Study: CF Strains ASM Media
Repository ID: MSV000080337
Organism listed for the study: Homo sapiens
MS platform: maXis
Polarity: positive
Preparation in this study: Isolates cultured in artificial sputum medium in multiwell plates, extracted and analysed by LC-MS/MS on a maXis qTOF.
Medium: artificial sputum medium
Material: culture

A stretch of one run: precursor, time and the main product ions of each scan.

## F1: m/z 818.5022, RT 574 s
175.1273 7
184.0730 100
185.0781 12
198.9774 6
207.9999 7
270.1876 6
279.1483 7
288.1932 12
314.1701 11
332.1858 16
333.1533 7
368.1514 8
372.1787 6
388.2325 7
392.2038 16
393.2207 10
401.1699 7
422.2225 6
444.2769 6
510.2034 7
519.3680 6
563.3783 12
573.3242 7
577.5165 10
578.5240 7
633.5809 6
646.4350 10
671.6201 7
735.5304 8
736.5217 9
757.5067 7
758.4886 19
759.4902 10
762.4935 7
816.4951 10
818.4995 99

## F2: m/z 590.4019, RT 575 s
45.9815 12
69.9516 12
137.0630 11
176.1019 12
177.0878 20
191.0276 11
193.1173 12
224.0935 12
232.0971 12
234.1488 12
237.1494 13
240.1394 12
249.1590 12
250.1264 13
257.1385 12
260.1179 14
265.1760 16
309.1436 14
310.3081 28
310.3821 12
321.8684 11
327.3329 14
340.3650 14
346.2675 14
350.1543 12
366.1554 12
368.1666 12
378.2663 11
441.3502 11
478.2770 32
479.2687 28
533.3742 12
558.5040 13
587.3876 16
588.3845 25
590.3996 100

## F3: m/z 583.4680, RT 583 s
113.1296 15
117.0707 19
123.1153 32
127.0414 17
145.1044 16
147.1204 16
152.0729 17
154.1217 17
155.0634 15
166.0925 16
179.1120 18
183.0491 21
194.1285 16
195.0963 15
208.1378 22
209.1082 18
210.1040 19
221.1516 17
236.1251 35
236.1626 15
238.1054 100
252.2691 15
254.1378 60
257.0687 17
263.2568 18
278.1736 31
280.1193 29
289.2182 20
296.1853 23
341.3932 18
349.2372 26
355.1706 19
396.3039 15
410.2673 18
473.3097 15
536.2014 19

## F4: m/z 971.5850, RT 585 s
178.1234 14
184.0727 12
185.0773 12
203.1066 14
205.1432 13
217.1656 13
219.1019 13
229.0970 16
230.0699 14
259.1684 60
260.1704 58
261.1729 25
310.1307 14
401.2104 12
421.2761 11
446.8472 16
502.6844 12
507.2272 12
577.3847 11
640.4683 16
652.4517 11
664.3463 13
677.3851 11
696.3931 12
713.3445 15
733.4298 33
734.4090 12
766.4257 12
858.4355 15
897.5438 14
898.5089 18
938.5815 39
939.6069 30
939.9290 13
969.6077 13
971.5866 100

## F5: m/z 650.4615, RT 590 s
153.0945 4
178.1317 4
224.1446 4
235.1275 4
250.2557 4
252.2718 4
260.1630 100
261.1650 14
261.1981 4
262.1655 6
263.1268 6
264.2670 41
277.7457 4
281.1420 8
282.2768 5
284.2903 5
285.2061 4
290.1445 6
292.1531 8
296.1525 4
310.1643 4
331.2010 10
334.1336 8
345.2756 4
352.1360 5
353.2441 5
382.2241 10
427.2152 5
433.2659 4
475.2752 4
538.3380 11
587.4061 8
647.4221 10
648.4119 7
648.4548 4
650.4601 18

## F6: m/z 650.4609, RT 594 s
117.0685 10
117.0900 10
135.1268 11
157.1182 21
179.1075 15
217.1279 12
229.1210 12
235.1342 21
252.2670 18
260.1644 100
261.1368 11
261.1722 10
262.1742 14
264.2671 81
265.2734 36
282.2805 19
283.2838 11
292.1566 11
293.1564 12
295.1918 12
299.1429 14
312.3244 15
338.3441 10
362.1988 13
382.2207 15
409.1970 11
426.2083 13
436.2693 13
476.2681 14
494.3479 10
538.3366 49
539.3410 18
587.4002 12
647.4138 31
648.4196 26
650.4664 48

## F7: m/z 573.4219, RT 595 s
145.0757 7
169.0486 12
177.0892 22
189.0684 7
193.1186 8
195.0629 15
209.1131 8
213.0736 7
221.0459 13
223.0610 9
235.0351 7
239.0530 8
241.0663 19
247.1047 22
248.0879 10
248.1305 11
253.1096 7
266.1384 13
269.1074 7
283.1136 10
289.1167 7
305.1816 9
317.1643 8
331.2362 11
350.1757 7
359.2289 13
360.2195 9
377.2441 8
400.2486 12
401.2459 8
460.2642 22
461.2971 25
462.2990 8
571.4172 12
571.4673 9
573.4236 100

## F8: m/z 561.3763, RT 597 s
66.0684 9
88.0461 9
138.1357 9
168.0915 10
171.1260 10
177.1270 9
181.1203 11
183.1243 14
190.1248 10
193.1104 9
203.1547 10
206.1121 9
232.1366 10
235.1325 9
237.1102 70
238.1130 13
255.2106 9
259.1635 9
263.1276 13
279.1185 9
281.1360 23
282.2778 12
307.1130 11
309.3221 11
336.2045 9
391.2819 9
404.3121 15
419.3601 9
434.2236 10
446.2710 14
449.2534 20
474.3511 15
515.6781 10
559.3749 64
559.4440 22
561.3735 100

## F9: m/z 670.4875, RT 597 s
90.0193 21
98.0599 26
165.0538 18
182.0798 33
200.0911 30
211.0604 36
212.8240 16
228.0883 52
228.1920 24
233.0795 21
237.0739 23
238.1430 44
256.1563 25
260.1665 30
266.1353 20
267.1244 38
284.1474 69
302.1571 32
338.3492 22
340.2106 34
341.2144 30
350.2738 22
358.2213 24
368.2761 41
369.2776 22
380.2060 21
386.2158 48
396.2760 36
414.2844 34
453.3454 26
456.2932 21
470.3425 25
498.3419 58
499.3430 21
610.4682 100
611.4791 23

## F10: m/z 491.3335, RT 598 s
100.1158 12
101.0688 13
121.1031 13
142.0815 14
149.0628 11
162.0439 14
168.0786 14
208.8896 13
218.0789 13
219.1046 17
227.0793 14
228.0899 11
236.1364 16
237.1517 12
239.2348 14
248.1279 12
250.1139 13
266.0640 12
270.3119 12
271.2245 14
283.8141 13
309.1194 14
321.2092 14
322.1326 12
327.2979 14
376.2241 12
379.2035 29
390.3427 13
425.2671 12
431.3557 11
449.3123 14
453.3327 12
488.4349 14
489.3652 16
489.4195 13
491.3330 100

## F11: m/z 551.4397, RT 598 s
119.0534 22
133.0825 17
133.1009 22
136.1152 17
138.0936 20
174.0871 17
179.1157 25
197.1290 30
198.1035 19
213.1053 17
218.1158 17
225.1218 54
226.1238 25
234.1429 24
239.0534 17
243.1327 24
260.1598 29
264.2687 100
265.2795 30
266.1544 19
278.1414 17
282.2784 26
283.1748 18
292.2277 38
298.2734 21
324.1358 18
325.1467 18
337.2483 19
355.2567 29
437.2707 41
467.3817 57
491.3388 17
511.3020 17
518.4716 17
534.4868 20
551.4376 26

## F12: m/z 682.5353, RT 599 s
223.1381 22
233.1646 9
239.0900 24
251.1371 20
252.1270 13
257.0996 14
258.1120 10
259.1029 9
293.0618 15
311.1615 16
335.1965 19
353.2071 49
363.2652 20
381.1914 11
381.2742 23
423.2891 26
424.2877 11
441.2968 17
465.3265 18
466.3375 19
468.7237 10
477.3172 29
478.3271 21
507.2997 9
507.3445 9
525.3543 12
553.4163 17
567.3100 12
577.4564 100
578.4648 25
619.4266 20
620.4227 12
621.4266 12
637.4760 32
679.4346 75
680.4418 62

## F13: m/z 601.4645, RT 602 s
146.0304 4
147.1206 3
171.0635 4
185.1234 3
207.0525 3
208.1197 3
249.2569 3
251.1656 5
261.1616 4
264.2681 4
267.1515 3
270.2732 3
276.1688 4
291.1996 3
296.2656 4
304.1513 4
314.1663 4
322.1657 5
330.1833 3
332.1607 3
358.2647 3
367.2794 3
376.1747 3
385.3638 4
417.9211 3
419.0028 4
421.2560 12
422.2661 5
435.2988 3
435.3515 3
444.7866 3
461.3640 4
543.4856 3
546.3951 5
573.6064 3
601.4658 100

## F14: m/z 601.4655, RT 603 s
87.0438 5
91.0560 5
115.1110 6
134.0868 4
146.0328 5
164.0673 5
165.0925 6
196.1002 5
197.0952 5
208.1352 7
216.1315 4
229.2206 5
229.9585 5
241.1670 4
248.1284 5
249.1874 5
255.1244 4
259.1673 5
272.1425 5
276.1575 8
283.2591 5
293.1397 5
322.1603 11
329.2037 5
421.2529 18
428.2776 5
434.2899 7
533.4850 5
541.4022 4
571.0193 4
581.5079 4
598.3044 4
598.4430 4
598.6157 6
599.4184 4
601.4644 100

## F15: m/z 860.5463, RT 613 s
137.1048 6
159.0615 6
197.0667 8
237.1178 6
242.8392 6
321.1311 9
332.1814 11
360.1766 9
378.1909 8
379.1859 10
415.1743 12
434.2498 8
435.2520 6
447.2076 6
471.2404 7
477.2742 6
477.3437 7
489.9381 7
498.2894 6
527.3016 11
528.3011 16
563.2173 8
581.2378 10
603.5557 6
619.2850 8
637.2958 9
675.3403 9
692.4589 8
800.5157 8
801.5299 6
855.5728 10
856.5690 24
857.5874 11
858.5305 24
858.6061 17
860.5460 100

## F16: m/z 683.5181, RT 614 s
163.1108 7
193.1047 4
216.1390 6
218.1529 6
223.0931 4
234.1484 9
244.1337 13
251.0913 10
251.1365 8
260.1270 6
261.1351 8
262.1422 12
269.1047 6
270.1094 6
280.1570 10
288.1240 19
290.1410 20
306.1317 8
307.1388 6
308.1481 100
308.1916 5
309.1513 20
324.1428 6
325.1597 11
326.1595 6
331.1533 5
362.1936 8
364.2114 13
365.2222 6
382.2206 9
514.3087 5
571.3595 4
574.3282 8
626.4364 13
628.4534 16
681.4174 5

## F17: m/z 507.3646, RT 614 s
90.0795 8
136.0361 11
168.9918 7
171.1385 7
179.1404 7
193.0493 10
204.1274 7
205.1796 6
211.0618 14
212.0558 7
213.1079 8
219.2131 7
226.0795 10
253.2071 6
257.2211 8
281.0909 6
283.1153 8
285.1783 7
289.1633 8
309.3181 8
337.0975 6
352.2834 7
379.1518 7
379.8062 6
381.3263 7
393.2189 36
395.2394 36
396.2368 12
433.3390 8
445.2211 7
451.2981 7
504.2736 8
505.2175 7
505.3430 30
505.4633 6
507.3639 100

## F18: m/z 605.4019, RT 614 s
207.0650 7
216.1361 7
225.0755 10
226.0755 6
227.0870 10
233.1282 12
234.1502 8
244.1271 10
262.1392 6
276.1618 15
277.2117 7
280.1528 9
297.2043 14
304.1561 7
308.1461 12
309.1608 8
313.2791 11
322.1628 17
335.2672 10
336.2729 7
364.2696 6
381.1513 7
421.2483 8
434.2887 12
473.2961 6
493.2776 25
493.4082 13
494.2798 13
495.2591 20
496.2621 6
545.3860 9
551.3280 10
577.4638 7
602.4399 13
603.4371 13
605.3979 100

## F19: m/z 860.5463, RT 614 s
95.0866 10
184.0711 8
197.0666 16
215.1554 9
220.1382 8
259.1654 10
269.2437 8
286.1795 15
312.1635 8
340.1315 8
352.2200 9
360.1732 8
378.1897 9
400.1666 8
409.2000 8
415.1854 10
422.2015 8
433.2243 12
459.2474 10
460.2676 8
527.3005 12
527.3346 8
559.5092 8
581.2418 9
630.3695 9
646.4415 9
798.4994 13
799.5173 9
800.5324 8
812.1600 8
855.5687 10
856.5623 34
857.5771 15
858.5286 20
858.6717 10
860.5466 100

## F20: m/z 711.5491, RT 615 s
123.1415 15
145.0418 15
157.0970 14
182.9303 16
196.2498 14
211.0612 20
216.1353 15
244.1356 17
254.8228 15
256.0850 15
262.1367 26
265.0674 14
277.1422 18
280.0984 15
292.1151 15
306.1389 24
308.1465 100
309.1488 14
316.2190 17
320.1905 13
322.1277 17
335.1878 18
338.1166 16
370.2058 14
402.2606 14
424.2708 14
430.2740 14
453.3065 15
480.3378 27
495.2408 14
499.2968 15
603.4136 15
666.5287 14
671.4904 15
708.4980 35
711.5585 14

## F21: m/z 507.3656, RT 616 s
63.0515 7
95.0538 8
109.1003 8
118.0319 8
119.0882 7
123.0844 8
133.0860 7
135.1198 8
137.0654 7
148.0526 10
151.0377 8
155.0164 9
160.1192 9
181.0803 8
188.0830 8
193.0470 9
198.1149 11
211.0617 10
226.8967 8
227.2053 9
240.1613 9
250.2179 7
255.2616 10
271.2738 7
281.0982 10
283.1148 9
343.0516 7
353.3111 7
395.2402 24
396.0070 7
396.2430 8
458.2772 9
458.3538 9
505.2658 8
505.3492 9
507.3651 100

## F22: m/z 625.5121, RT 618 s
81.8887 11
123.9904 9
149.1286 9
163.8356 10
168.0067 9
192.1385 13
193.0831 10
212.0855 9
217.2024 9
220.1006 14
230.1092 9
233.2286 10
237.1435 11
239.0562 10
250.9072 12
252.2801 9
262.1039 9
264.1214 11
264.2686 27
265.1278 15
265.2687 9
282.2806 20
285.0114 11
298.1847 11
313.2768 13
342.2291 9
351.3006 17
361.2205 10
398.3171 9
401.2464 9
540.0034 11
569.3643 12
622.0271 100
622.4114 13
623.0341 51
623.4711 10

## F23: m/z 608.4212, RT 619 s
81.0346 11
119.0906 9
153.0910 13
179.0691 9
181.0866 10
193.0830 9
207.0604 12
208.0656 9
210.0790 14
225.0748 48
226.0786 20
227.0904 37
238.0709 11
249.1029 9
256.0849 10
261.1903 10
264.2687 21
281.1320 16
305.1343 11
321.1286 12
322.1628 14
322.2066 11
433.2558 23
435.2696 9
480.3287 10
493.2799 19
495.2833 26
496.3023 18
545.3766 17
545.8789 10
546.3762 35
547.3925 27
548.4093 11
605.4006 100
606.4044 69
608.4194 78

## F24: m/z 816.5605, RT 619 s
99.0961 16
109.0173 15
117.0277 17
182.1493 16
184.0736 100
207.1782 16
218.0321 19
221.1398 16
233.1738 17
252.2660 25
252.2881 17
264.2660 21
304.1594 18
319.1145 16
339.1491 17
358.1526 18
363.1576 19
396.2485 21
404.1748 18
412.7191 19
417.2383 16
469.2490 18
506.8331 17
534.4031 16
554.3644 17
577.5021 28
676.6326 17
679.4587 17
704.4534 23
731.7571 18
754.5544 16
756.5493 20
762.4915 26
782.5984 16
813.5286 21
816.5629 87

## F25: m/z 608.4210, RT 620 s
115.0576 10
150.8937 11
153.0911 15
189.1095 11
195.0643 10
197.0755 11
207.0633 23
209.0807 14
221.0464 28
225.0745 37
226.0782 15
227.0900 41
228.0931 11
239.0524 19
244.1363 10
257.0688 13
281.1417 9
282.9979 10
294.7208 9
309.2106 9
321.1318 12
433.2560 22
435.2641 14
493.2784 18
494.2808 20
494.3429 9
495.2928 43
496.2990 19
545.3901 11
546.3860 39
547.3973 32
548.3965 20
605.4039 78
605.5145 10
606.4047 78
608.4217 100

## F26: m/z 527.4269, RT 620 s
89.0038 8
123.1154 7
133.1056 7
147.1181 8
149.1309 8
159.0920 8
159.1321 7
163.1442 6
165.0770 11
175.0197 9
207.1382 5
227.0945 9
242.2175 5
246.1874 8
260.1697 6
268.2278 7
272.1586 5
280.3023 7
284.1830 6
294.2534 6
297.2824 6
303.2414 5
310.3127 7
327.3126 6
335.2179 12
357.1477 5
369.2780 8
402.2621 7
415.1376 7
471.3744 5
522.7811 7
524.4323 5
524.5688 6
525.4036 10
525.5163 5
527.4257 100

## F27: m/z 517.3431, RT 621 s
107.0851 5
111.0795 4
115.9547 4
119.0858 4
121.1053 4
133.0985 5
146.1045 5
149.0943 5
161.1518 5
171.0631 5
181.1199 5
190.1213 4
191.1089 10
192.1089 5
207.1753 7
226.8845 4
232.1365 5
241.8893 4
250.0258 4
250.1415 17
251.0452 56
252.0496 15
256.1640 5
272.1910 4
278.1375 8
296.1494 5
297.1473 4
307.1089 100
308.1118 26
309.1134 6
363.1713 96
364.1750 47
409.2663 6
419.2344 21
420.2335 10
515.3513 18

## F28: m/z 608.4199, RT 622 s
116.0104 9
123.1152 8
125.0260 7
149.0601 7
177.0554 7
193.0474 8
207.0639 10
221.0436 27
222.0450 9
225.0760 28
226.0737 10
239.0566 42
256.0807 8
257.0671 9
264.2642 9
279.1893 8
282.2792 9
299.0637 8
313.2677 9
322.1626 8
383.1741 9
392.2299 8
493.2821 12
494.3001 18
495.2915 44
496.3002 10
536.4446 8
545.3840 10
547.3936 15
547.4537 9
549.3344 8
551.3536 9
592.8260 8
605.4016 41
606.4057 31
608.4183 100

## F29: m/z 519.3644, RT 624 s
91.0521 6
101.0688 8
137.1343 8
145.0996 8
149.0944 8
173.1312 7
190.1249 7
191.1144 7
192.1063 7
208.1319 6
209.1283 8
211.9491 7
225.1901 7
249.1843 6
250.1481 15
251.0444 16
252.0392 7
271.1937 8
295.1155 14
305.1758 6
307.1070 37
307.2420 6
308.1139 9
308.1416 7
363.1711 29
407.2377 56
408.2474 8
409.2470 11
420.2481 6
463.3251 7
475.3096 7
479.4052 7
516.3541 7
517.2939 10
517.3995 7
519.3632 100

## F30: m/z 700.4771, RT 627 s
129.0772 6
141.0953 6
161.0965 7
184.0748 33
203.1039 7
252.2723 7
256.1230 8
262.7507 6
274.1396 9
285.0894 8
295.0747 6
299.3044 7
311.3008 6
320.1508 9
323.1183 6
323.1548 7
324.1482 6
335.2177 6
335.7675 8
409.2573 7
429.2789 10
444.3250 7
460.3051 8
533.3374 9
563.5012 12
588.3485 13
589.3812 14
603.3956 8
639.4069 7
640.4626 8
647.3785 6
697.4998 22
698.4689 14
698.5114 7
698.9586 6
700.4748 100

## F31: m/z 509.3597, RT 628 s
50.9240 7
195.1131 9
238.7711 8
244.2606 9
247.2585 7
253.2616 12
255.2585 12
256.2672 17
274.2747 14
282.2794 19
283.2599 22
285.8140 15
307.1866 8
318.8022 7
325.7932 11
328.7961 7
343.8291 9
352.2957 7
352.8183 7
354.8215 10
359.8351 7
375.2035 12
381.3391 12
397.2398 33
398.2495 10
406.8121 9
408.8112 9
467.3908 15
471.7716 8
485.9259 7
489.3499 10
492.4681 8
505.4469 8
507.3941 12
507.5093 8
509.3586 100

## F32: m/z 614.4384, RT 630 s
87.0441 9
109.0648 10
110.1053 9
115.0425 10
120.0881 8
123.0766 10
124.0853 8
137.0583 10
178.1177 9
195.0664 9
207.1005 9
211.0585 9
217.1198 9
221.0492 12
239.0502 12
239.0866 10
241.0695 9
249.1998 9
260.1596 9
266.1931 9
288.3462 9
295.1470 9
298.2114 8
323.2429 10
371.0979 9
371.8296 8
380.3181 10
440.3192 9
502.3121 32
503.3116 9
504.3164 15
573.3311 11
586.4734 8
611.9012 10
612.5161 10
614.4399 100

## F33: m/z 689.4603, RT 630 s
85.1016 10
97.0976 13
117.0932 9
151.1049 10
153.0794 9
179.1060 8
183.0623 8
207.1320 11
221.1483 9
234.1549 8
290.1414 11
293.1763 14
306.2009 15
309.1346 11
317.1886 9
327.1107 8
329.1451 8
344.1860 10
362.2020 8
379.2257 9
407.3126 10
430.3198 10
491.0168 10
549.4852 14
551.5008 12
577.3270 17
578.5142 9
603.4435 9
603.4825 8
627.4403 11
645.5277 9
656.0557 9
686.4542 22
686.4674 18
687.4619 13
689.4589 100

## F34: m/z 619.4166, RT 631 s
120.0022 9
125.0238 9
125.9926 8
132.1028 12
152.1512 8
191.1050 9
200.1737 10
203.1065 10
223.1987 8
225.1035 9
241.1232 9
251.1744 10
252.2688 9
263.9366 9
264.2661 29
280.0524 8
282.2760 22
308.3264 9
377.3468 9
380.3240 11
394.7536 10
395.1660 12
413.9774 13
426.1775 8
507.2904 15
508.2862 22
509.2968 11
538.4385 13
539.4507 11
540.0003 13
558.0093 18
558.3748 9
559.5153 12
616.4479 9
617.4507 13
619.4180 100

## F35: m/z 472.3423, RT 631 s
112.0643 11
120.0797 13
133.1031 15
134.1026 11
141.0692 12
143.0737 13
145.1067 13
146.0565 12
157.1005 27
158.0961 23
160.1151 11
171.0761 14
175.0089 13
178.8960 12
184.0723 17
186.0844 13
190.0535 12
203.1081 14
204.1009 13
205.1087 14
220.0956 21
283.2818 11
286.2349 13
314.2071 13
332.0114 13
332.2220 100
333.2195 30
342.2123 17
347.9767 17
360.2138 96
361.2171 23
389.3966 12
416.3165 20
469.3343 20
470.3707 12
472.3439 21

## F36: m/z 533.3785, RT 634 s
138.0891 3
151.1501 3
161.1571 3
189.1614 3
195.1768 3
197.0754 3
199.1515 4
203.1407 3
206.9178 3
211.1368 3
221.1486 3
235.8923 3
240.2661 3
242.7808 3
250.1487 3
254.2491 5
260.8401 3
264.2787 3
265.1690 3
266.1722 3
281.2982 11
282.2781 100
283.2788 5
285.0648 4
299.3047 15
305.1655 3
310.3160 3
318.7985 3
320.3051 3
378.2954 6
390.3705 3
421.2546 4
429.1336 3
463.3937 3
531.3826 4
533.3772 17

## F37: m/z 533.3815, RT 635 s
121.1033 4
137.0842 3
139.0739 4
167.1060 4
170.1209 3
177.1201 3
177.1802 4
178.9096 3
190.0456 3
192.9698 4
211.1356 6
254.2492 5
264.2656 4
266.1759 4
281.2957 9
282.2793 100
282.3463 4
299.3076 14
303.1757 5
309.1398 4
309.3225 5
310.1237 4
310.3064 8
314.8182 3
318.7909 3
363.7902 3
378.3021 7
379.3088 8
407.2934 3
421.2472 8
424.8086 3
453.7778 4
481.1743 3
531.2986 4
531.3769 6
533.3828 16

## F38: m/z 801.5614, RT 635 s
87.0422 22
117.0944 12
118.0924 13
121.1011 14
186.1226 12
195.0103 12
200.1234 14
203.1292 24
219.0960 12
221.1221 12
255.1537 14
265.8889 16
288.1949 13
311.1097 13
311.2589 12
338.2273 13
359.2019 12
365.1678 12
367.1839 12
403.2076 13
430.2959 14
440.2061 12
481.1613 13
505.3462 14
530.3807 14
579.2145 12
609.4512 12
652.3958 12
659.2070 12
660.5959 14
739.4725 14
742.5236 13
744.5354 13
798.5839 13
799.5416 20
801.5581 100

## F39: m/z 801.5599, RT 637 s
87.0444 37
117.0963 18
131.0382 8
135.1084 9
175.1348 16
184.0727 9
189.1123 10
189.1342 12
200.1192 11
203.1275 18
213.1492 11
215.1651 8
229.1482 11
233.1749 13
243.2179 8
261.1701 14
291.2163 13
311.1061 10
312.1258 9
317.7135 13
319.2056 9
343.1402 11
367.1715 12
388.9307 9
395.2572 9
409.2093 11
417.2343 12
436.2999 9
440.2414 8
459.2696 8
495.2981 8
725.5062 9
779.0215 10
787.5447 9
798.5278 9
801.5587 100

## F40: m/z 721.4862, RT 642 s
101.0950 6
108.0855 6
157.1210 6
184.0740 9
199.1687 6
219.0758 6
238.1360 6
250.0738 6
252.2728 6
254.2816 6
264.2690 9
265.2717 12
267.0879 17
277.1533 7
285.0974 12
286.1010 6
305.1696 6
308.2767 6
313.2740 8
349.1579 6
392.3021 7
538.4879 7
542.4854 8
548.3860 6
577.5213 47
578.5220 24
579.5197 9
605.3956 6
605.5521 6
608.3537 8
661.4603 11
662.4838 9
717.5410 10
718.4993 9
719.4713 22
721.4824 100
